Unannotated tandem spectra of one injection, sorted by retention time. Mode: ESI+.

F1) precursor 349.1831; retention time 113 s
strong (>30%): 349.1826
medium (5-30%): 312.8718 261.1517 218.1170 173.0654 90.9784 87.0433
weak (<5%): 207.1087 195.1048

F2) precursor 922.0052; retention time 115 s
strong (>30%): 922.0087
medium (5-30%): 789.9841 236.9620 229.9220

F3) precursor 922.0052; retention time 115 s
strong (>30%): 922.0054 789.9900
medium (5-30%): 699.9752 677.9842 565.9633 523.9530 227.9261 161.0300
weak (<5%): 790.9843 789.1657 657.9576 566.9639 433.9424

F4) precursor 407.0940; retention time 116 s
strong (>30%): 407.0932
medium (5-30%): 374.8439 291.1228 142.9369 104.0408
weak (<5%): 373.1364 213.0890 133.0875

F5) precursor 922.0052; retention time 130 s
strong (>30%): 922.0082
medium (5-30%): 789.9876
weak (<5%): 920.1502 799.8016 788.3064 678.9809 563.9644

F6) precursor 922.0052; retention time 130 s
strong (>30%): 922.0136 789.9875 229.9196
medium (5-30%): 769.9728 678.9659 677.9690 657.9669 656.9752 655.9713 565.9550 453.9545 432.9103 339.1820 238.9528 175.9877 155.9964 155.9799 105.0316

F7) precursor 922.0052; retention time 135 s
strong (>30%): 922.0036
medium (5-30%): 789.9846 60.0240
weak (<5%): 564.9570 434.1404

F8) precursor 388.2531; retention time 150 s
strong (>30%): 388.2484 89.0592
medium (5-30%): 342.8053 133.0866
weak (<5%): 177.1143

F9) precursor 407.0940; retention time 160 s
strong (>30%): 407.0953
medium (5-30%): 336.0034 327.1921 207.0973
weak (<5%): 349.1744

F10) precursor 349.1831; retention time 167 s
strong (>30%): 349.1811
medium (5-30%): 332.1860 331.2254 322.7653 269.1918 261.9212 241.1868 233.8384 204.8886 198.9435 175.8864 133.0854 71.0505 70.0663
weak (<5%): 305.1995 263.1614 239.1780 113.0948

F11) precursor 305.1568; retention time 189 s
strong (>30%): 305.1572 261.1138 228.9903
medium (5-30%): 259.1683 233.1759 137.0933

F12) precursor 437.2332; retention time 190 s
strong (>30%): 437.2379 70.0636
medium (5-30%): 378.8307 337.1627 177.1327 157.0840

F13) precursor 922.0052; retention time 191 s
strong (>30%): 922.0066 789.9872 677.9766
medium (5-30%): 790.9810 678.9733 655.9701 613.7219 595.0316 544.9573 292.9193 239.9480 227.9255 166.0240 122.9913 84.9615
weak (<5%): 454.9335

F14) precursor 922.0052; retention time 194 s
strong (>30%): 922.0054
medium (5-30%): 229.9185
weak (<5%): 789.9941 657.9709

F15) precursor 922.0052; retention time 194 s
strong (>30%): 922.0102
medium (5-30%): 790.9945 789.9827 761.1032 677.9722 658.9700 626.9637 565.9601 548.9589 545.9550 434.9434 433.9376 411.9363 359.0157 342.9236 309.9715 252.9631 166.0232

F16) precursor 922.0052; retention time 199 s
strong (>30%): 922.0090
medium (5-30%): 789.6750
weak (<5%): 889.5031

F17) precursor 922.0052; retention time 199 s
strong (>30%): 922.0063
medium (5-30%): 915.1823 675.9724 187.0595 65.0197
weak (<5%): 879.1589 790.9823 789.9940 677.9953 649.9863 453.9450 350.9717

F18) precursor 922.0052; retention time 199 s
strong (>30%): 922.0045 790.9932 789.9854 677.9718 216.9496 156.0914 66.0228
medium (5-30%): 901.9939 770.9775 769.9827 657.9670 565.9781 433.9604 433.9377 431.9420 332.9709 321.9295 87.0550

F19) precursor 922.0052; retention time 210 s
strong (>30%): 922.0076
medium (5-30%): 879.3773 379.0410
weak (<5%): 833.0532 795.3334

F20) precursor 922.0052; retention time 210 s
strong (>30%): 922.0053 789.9844 565.9620
medium (5-30%): 791.0049 790.9417 698.9561 677.9655 677.8858 536.6971 453.9484 451.9499 433.9383 321.9282 310.9634 268.0255 238.9528 230.9204 229.9215

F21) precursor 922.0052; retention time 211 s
strong (>30%): 922.0070
medium (5-30%): 769.9922 277.9205 233.9563
weak (<5%): 908.5439 889.9183 789.9772 747.4537

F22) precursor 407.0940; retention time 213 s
strong (>30%): 407.0934 391.1312 287.1430
medium (5-30%): 386.8279 345.2051 343.1551 307.1531 210.9207

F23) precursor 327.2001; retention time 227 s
strong (>30%): 239.0694 238.1339 225.1183 223.1144 198.1358 195.1149 186.0389 169.1000 156.0928 85.0654
medium (5-30%): 211.8357 128.1040
weak (<5%): 186.0671

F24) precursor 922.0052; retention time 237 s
strong (>30%): 922.0032 565.9703
medium (5-30%): 807.9904 789.9844 677.9860 566.9644 459.0962 454.9273 377.1685 331.9765 319.9301 248.9138 225.9258 221.9476 216.9494 175.9846 155.9829
weak (<5%): 174.9198

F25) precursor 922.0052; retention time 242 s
strong (>30%): 922.0093
medium (5-30%): 857.4220 453.9427
weak (<5%): 790.3262 600.0276 545.9562 249.9216 166.0635 155.9789

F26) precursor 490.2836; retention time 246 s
strong (>30%): 445.1496 133.0832 119.0655
medium (5-30%): 473.1217 455.0409 449.7948 288.1488 233.1638 221.1357 207.1214 103.0405

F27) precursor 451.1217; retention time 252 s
strong (>30%): 451.1189
medium (5-30%): 413.1306 393.2087 347.8121 279.0841 266.9752 133.0874 88.0754 68.0594
weak (<5%): 273.1820

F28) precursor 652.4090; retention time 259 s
strong (>30%): 307.2008 89.0584 87.0441
medium (5-30%): 404.0885 205.0977 187.0581 137.0632 102.0679

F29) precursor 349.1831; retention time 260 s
strong (>30%): 349.1834 333.2057 289.1777 278.2189 271.2040 257.1876
medium (5-30%): 332.1887 291.0697 286.1873 285.1831 270.1466 253.1561 247.1270 243.1724 185.1347 168.1108 167.1051

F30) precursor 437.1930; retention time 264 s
strong (>30%): 437.1933
medium (5-30%): 419.1618 405.3173 397.1390 383.2184 247.1001 133.0850
weak (<5%): 398.1096 369.8337 364.2238 354.8401 99.0433

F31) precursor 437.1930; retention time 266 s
strong (>30%): 437.1922
medium (5-30%): 419.1963 173.0742
weak (<5%): 355.1545 286.8520 67.0174

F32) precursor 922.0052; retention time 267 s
strong (>30%): 922.0092
medium (5-30%): 677.9678 184.9635
weak (<5%): 858.1843 789.9843 725.7780 372.4325 307.0658 133.0832

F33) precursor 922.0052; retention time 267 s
strong (>30%): 922.0092 789.9885 677.9761
medium (5-30%): 658.9676 657.9668 656.0694 555.2753 545.9541 468.1342 458.1167 453.9452 430.9395 321.9234 250.9162 175.9878 161.0285 155.9776 96.0104

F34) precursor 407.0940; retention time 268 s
strong (>30%): 407.0913
medium (5-30%): 389.0695 369.1286 358.2009 252.8963 89.0578
weak (<5%): 392.1612 367.1134 307.0597 149.0173

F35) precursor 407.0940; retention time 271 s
strong (>30%): 407.0975
medium (5-30%): 368.2293 367.1145 349.8306 293.0309 266.1008 83.0830 73.0300
weak (<5%): 238.1190

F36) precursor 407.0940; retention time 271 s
strong (>30%): 349.1838 240.1113 162.1068 156.0725 142.9374 127.0350
medium (5-30%): 307.1510 107.0103
weak (<5%): 224.8980 127.0557

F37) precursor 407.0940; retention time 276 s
strong (>30%): 407.0942
medium (5-30%): 375.1816 361.8061 361.1587 317.1691 245.1901 209.0178 182.0540 144.9530 73.0647

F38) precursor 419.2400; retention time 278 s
strong (>30%): 419.2400
medium (5-30%): 402.8383 379.1287 321.1447 317.1401 222.0210 155.1045 87.0431
weak (<5%): 240.2017

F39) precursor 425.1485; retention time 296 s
strong (>30%): 425.1479
medium (5-30%): 381.2109 89.0612
weak (<5%): 409.1682 363.7584 359.1546 358.8867

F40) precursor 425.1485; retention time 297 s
strong (>30%): 425.1475
medium (5-30%): 325.1224 321.1442 114.1291
weak (<5%): 407.1647 374.2050 368.0940 355.0150 354.2054 326.3020 140.0471

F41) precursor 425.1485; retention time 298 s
strong (>30%): 425.1480
medium (5-30%): 392.1827 385.1346 379.1757 349.1858 329.1703 265.1032 257.0759 64.9764
weak (<5%): 233.0811

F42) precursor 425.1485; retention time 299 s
strong (>30%): 425.1487
medium (5-30%): 199.0711 95.0845
weak (<5%): 384.1928 382.7229

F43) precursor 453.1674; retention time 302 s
strong (>30%): 453.1680
medium (5-30%): 418.9987 413.1214 146.0948 103.0378 58.0644
weak (<5%): 423.2901 401.1949 286.1473 199.1124 89.0585

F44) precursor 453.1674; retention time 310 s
strong (>30%): 453.1669
weak (<5%): 437.1068 436.8020 413.1358 395.1475 372.1575 371.1659 368.2232 353.1206 282.2797 253.1907 148.1107 141.0545 133.0640

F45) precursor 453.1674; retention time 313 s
strong (>30%): 453.1678
medium (5-30%): 103.0374
weak (<5%): 413.1962 381.0838 376.1834 305.9301 188.0872 133.0787 133.0628 127.1105

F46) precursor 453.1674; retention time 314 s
strong (>30%): 217.0784 202.0610 195.0133 163.9750 133.0637 110.9753 89.0572
medium (5-30%): 294.1071 292.8332 119.0876 103.0391 101.1217
weak (<5%): 370.1759

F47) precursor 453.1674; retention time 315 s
strong (>30%): 453.1654
medium (5-30%): 399.2895 303.1084 119.0860
weak (<5%): 387.1458 367.2421 339.2078 332.1792 311.1607

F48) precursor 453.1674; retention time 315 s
strong (>30%): 372.1643 353.1201 269.0941 119.0843 91.0536 83.0481
medium (5-30%): 396.1705 353.1414 238.0726 101.1143 89.0564

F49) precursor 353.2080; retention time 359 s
strong (>30%): 336.1996 335.2010 310.9078 182.9486 81.0696 73.0296
medium (5-30%): 336.1229 326.2144 310.2727 269.0850 245.1888 221.1873
weak (<5%): 335.1305

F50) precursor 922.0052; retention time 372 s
strong (>30%): 922.0084
medium (5-30%): 842.2707 822.4948 790.9822 789.9855 677.9796 675.9692 657.9636 453.9396 431.9422 341.9403 323.1617 319.9286 238.9529 173.9695 153.9856 93.0143 87.0444

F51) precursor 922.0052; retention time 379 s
strong (>30%): 922.0036
medium (5-30%): 901.2714 825.0196 782.8824
weak (<5%): 877.6411 834.3255 798.8777 789.9836 677.9672

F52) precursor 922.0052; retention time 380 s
strong (>30%): 922.0100 789.9930 677.9770 328.9691
medium (5-30%): 791.0786 790.9859 769.9824 583.9694 567.6429 565.9646 498.3008 350.9634 341.9331 229.9227 210.9219 155.9800 111.9734 75.0026

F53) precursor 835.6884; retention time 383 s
strong (>30%): 835.6815 184.0721
medium (5-30%): 794.9372 776.5543 185.0770
weak (<5%): 636.7299

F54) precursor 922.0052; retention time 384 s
strong (>30%): 922.0071
medium (5-30%): 903.9529 844.8751 841.4694 797.9941 545.9637 345.0060 299.9241 259.9416
weak (<5%): 798.6027 789.9727 678.9537 645.3701 430.2537

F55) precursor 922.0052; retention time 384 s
strong (>30%): 922.0067 790.9900 789.9863 95.0105
medium (5-30%): 741.6005 678.9626 677.9699 566.9562 545.9557 495.9657 453.9482 373.1806 319.9378 300.9289 238.9525 229.9182 167.9414 157.9759

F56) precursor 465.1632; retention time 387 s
strong (>30%): 451.1231 375.1717 196.0611 147.1133
medium (5-30%): 465.1658 447.2122 399.7530 142.1154

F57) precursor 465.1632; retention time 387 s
strong (>30%): 369.0456 161.0966 140.9151 138.0507 115.0845 57.0705
medium (5-30%): 154.0762
weak (<5%): 88.0982

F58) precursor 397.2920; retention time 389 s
strong (>30%): 397.2920
medium (5-30%): 375.1794 359.1840 357.1739 355.1403 199.0624 119.0832 57.0696
weak (<5%): 325.0745 320.1542 283.2623 214.9168

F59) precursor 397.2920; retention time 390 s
strong (>30%): 309.1507 182.1002 122.0858 71.0477 55.0573
medium (5-30%): 151.8627
weak (<5%): 309.1783

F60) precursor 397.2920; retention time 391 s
strong (>30%): 397.2920 57.0708
medium (5-30%): 355.2134 310.3081 310.2228 293.7556 283.2572 280.2115 225.0907 89.0582

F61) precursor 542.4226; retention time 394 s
strong (>30%): 420.2244 354.7909 210.0891 184.0726 99.1167 57.0699
medium (5-30%): 71.0846

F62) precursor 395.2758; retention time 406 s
strong (>30%): 395.2750
weak (<5%): 379.2231 377.2632 343.2251 341.2216 305.2604 303.2464 268.9994 199.0723 143.0098 133.0849 119.0873 101.0989 89.0602

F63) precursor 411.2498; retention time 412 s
strong (>30%): 291.8409 134.0869 119.0873
medium (5-30%): 330.8448 71.0856

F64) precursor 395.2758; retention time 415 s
strong (>30%): 395.2749
medium (5-30%): 350.8852 199.0715 119.0849 118.9706
weak (<5%): 378.1823 355.1609 331.1564 311.1040 273.0840 101.0773

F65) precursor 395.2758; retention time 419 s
strong (>30%): 395.2764
medium (5-30%): 256.7802 148.0472 89.0609
weak (<5%): 232.8240

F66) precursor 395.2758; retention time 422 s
strong (>30%): 395.2754
medium (5-30%): 304.2590 182.1166 177.1101
weak (<5%): 358.0271 305.2566 238.1371 199.0707 178.8714

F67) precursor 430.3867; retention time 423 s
strong (>30%): 430.3873 311.2940 221.1368 177.1109 89.0600
medium (5-30%): 415.2549 413.3612 390.1966 371.2248 312.2937 283.0490 271.1296 162.1341 148.9340 133.0835 103.0366

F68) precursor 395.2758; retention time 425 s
strong (>30%): 395.2767
weak (<5%): 379.2750 358.1717 284.2394

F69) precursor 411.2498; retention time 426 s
strong (>30%): 377.3008 321.2104 280.8868 279.2332 256.7823 133.0866 130.9917 64.9764
medium (5-30%): 411.2516 335.2003 238.8156

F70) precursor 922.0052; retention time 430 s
strong (>30%): 922.0064
medium (5-30%): 857.6561 750.1042
weak (<5%): 836.6172

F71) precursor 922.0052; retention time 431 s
strong (>30%): 922.0081
medium (5-30%): 857.7166 738.6233 677.9722 306.1654 184.0718 117.0884
weak (<5%): 857.6645 711.1312 661.5190 525.9327 291.1767 259.9258 190.1324

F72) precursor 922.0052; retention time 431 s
strong (>30%): 922.0023 882.6243 789.9818 329.9932 236.9587 173.9931 89.0585 86.0944
medium (5-30%): 679.9517 678.1572 677.9778 656.9678 629.9629 543.9595 481.2154 262.1279 227.9257 125.9884

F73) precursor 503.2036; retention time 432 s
strong (>30%): 503.2062 133.0845
medium (5-30%): 488.3139 424.3681 408.3389 407.3387 309.1939 292.2328 239.1468 89.0613
weak (<5%): 469.2594 302.2800 278.1766 265.8570 235.1219 177.1105

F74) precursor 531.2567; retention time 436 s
strong (>30%): 142.9375 87.0452 76.9965 73.0270 57.0710
medium (5-30%): 367.1363 193.1007 174.0110 151.0345 124.1203 119.0046 89.0589
weak (<5%): 367.1733

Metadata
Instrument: 6545 Q-TOF LC/MS
This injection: run type: blank; method: methanol blank
Study: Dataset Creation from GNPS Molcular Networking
